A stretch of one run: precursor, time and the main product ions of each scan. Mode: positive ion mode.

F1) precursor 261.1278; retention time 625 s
259.1299 69
237.9990 59
202.1090 100
138.0991 72
124.0839 81
115.0554 81
90.9775 84

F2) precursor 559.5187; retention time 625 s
559.5172 100
557.5063 1
557.3802 2
557.3469 1
556.4242 1
556.3771 2
553.3283 1
542.9690 1
516.9991 1
516.3267 1
515.3217 2
513.3524 1
499.1666 1
488.9810 1
457.2723 2
394.9464 1
371.2213 1
317.0115 1
303.2341 1
286.0086 1
272.1736 1
226.9533 1
222.9935 1
203.1220 1
184.0723 1
119.0795 1
90.9776 1
87.0454 1

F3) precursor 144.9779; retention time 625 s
131.9622 28
127.0126 3
122.0825 2
121.9679 100
103.9592 3

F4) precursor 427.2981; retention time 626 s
425.4695 16
425.3974 24
425.2987 21
422.6947 16
416.5055 29
407.0116 27
386.9956 16
386.9559 29
382.2596 24
379.3511 31
370.3085 29
363.1921 25
351.1704 24
332.8964 31
275.0488 20
206.9016 38
195.1239 34
190.9746 23
90.9805 100

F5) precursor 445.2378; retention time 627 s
443.3504 29
443.3004 100
443.2079 25
442.5312 8
442.4418 12
442.2949 9
400.2393 9
399.2397 39
399.1966 8
383.2051 11
379.1685 14
341.1947 12
327.1643 8
276.0845 8
251.1961 7
226.9462 10
132.9880 8
90.9794 10

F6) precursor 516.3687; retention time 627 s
513.5250 75
480.3263 35
479.3138 88
476.9866 53
470.3204 63
469.3806 35
469.3117 39
459.0129 59
450.3464 51
427.2530 33
421.8789 88
389.1863 65
364.0297 55
353.2379 33
352.9319 47
292.0453 73
289.0830 43
280.8061 57
226.9485 37
223.1019 96
212.9981 100
191.8186 71
171.1376 63
156.9877 55
90.9782 39

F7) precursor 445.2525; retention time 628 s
443.3371 53
443.2922 100
442.7975 17
442.3538 14
402.0323 17
400.2468 24
399.2370 76
374.9205 16
357.1869 14
353.2295 21
351.2197 12
297.1111 15
294.9410 19
252.9701 12
218.9126 14
184.9915 27
119.9600 20
107.9698 23
97.0659 33
90.9792 13

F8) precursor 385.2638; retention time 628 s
385.2594 98
383.2798 100
382.9984 13
347.2912 17
341.1891 14
338.3544 15
325.1574 17
318.9827 10
315.1930 16
299.1447 12
282.9995 23
250.9604 14
217.9258 16
182.9605 12
175.0336 11
156.1548 21
139.0163 17
135.1207 11
133.0914 12
90.9778 15
83.0849 11
80.9494 13

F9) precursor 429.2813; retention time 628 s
429.2847 37
427.3055 100
426.9967 9
385.1713 5
384.2783 3
364.9922 3
362.9717 6
344.9757 3
304.9773 3
290.9599 5
244.0824 3
226.9551 11
209.8828 4
201.0852 3
190.9666 4
90.9788 8

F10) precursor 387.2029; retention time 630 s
387.2007 100
385.3655 3
385.2596 50
385.2256 13
341.1918 31
341.1362 5
341.1168 4
323.9541 6
318.9487 4
284.1733 5
283.1522 11
261.1092 5
252.0258 5
250.9736 4
217.0441 4
133.0845 4
90.9749 10

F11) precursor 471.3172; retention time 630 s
469.3153 100
469.2292 75
469.1947 52
469.1313 70
468.9986 75
429.0329 60
425.3153 73
406.1356 68
354.1615 60
343.0196 50
334.9445 62
303.8287 48
303.1282 50
268.9330 52
265.9641 60
235.0060 75
135.0083 75

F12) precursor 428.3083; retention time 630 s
428.3057 100
426.5164 11
426.2580 12
392.1939 9
387.9775 10
387.1415 20
383.3169 11
365.0270 9
362.1463 11
361.2220 12
358.9450 8
310.9708 11
226.9460 10
222.9648 14
220.9565 11
190.9573 12
99.0480 12
90.9798 19

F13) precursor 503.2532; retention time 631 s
501.3705 61
501.3190 95
460.9990 68
459.9790 59
459.2719 59
458.2701 63
457.2944 71
445.2611 100
437.5150 68
437.1852 46
436.9824 63
433.0038 73
421.2227 93
421.0128 51
405.1947 49
399.2393 49
396.8896 54
369.2737 63
367.1092 56
343.1775 81
335.0663 68
302.0655 78
299.1409 39
249.9934 56
184.8851 46

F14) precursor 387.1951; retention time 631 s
387.2000 100
385.2910 21
385.2553 22
341.2030 9
318.9976 4
272.8909 3
218.9216 3
209.0021 3
158.0118 3
148.9366 4
115.9655 4

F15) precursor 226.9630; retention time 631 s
198.1714 6
186.9820 5
158.9676 21
145.9501 4
140.0012 4
127.9763 5
119.0868 4
117.9826 7
108.9890 7
90.9781 100

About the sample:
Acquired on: maXis
Study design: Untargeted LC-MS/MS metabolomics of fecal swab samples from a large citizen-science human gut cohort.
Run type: blank
Study: AmericanGut3K dataset
Tags: Fecal
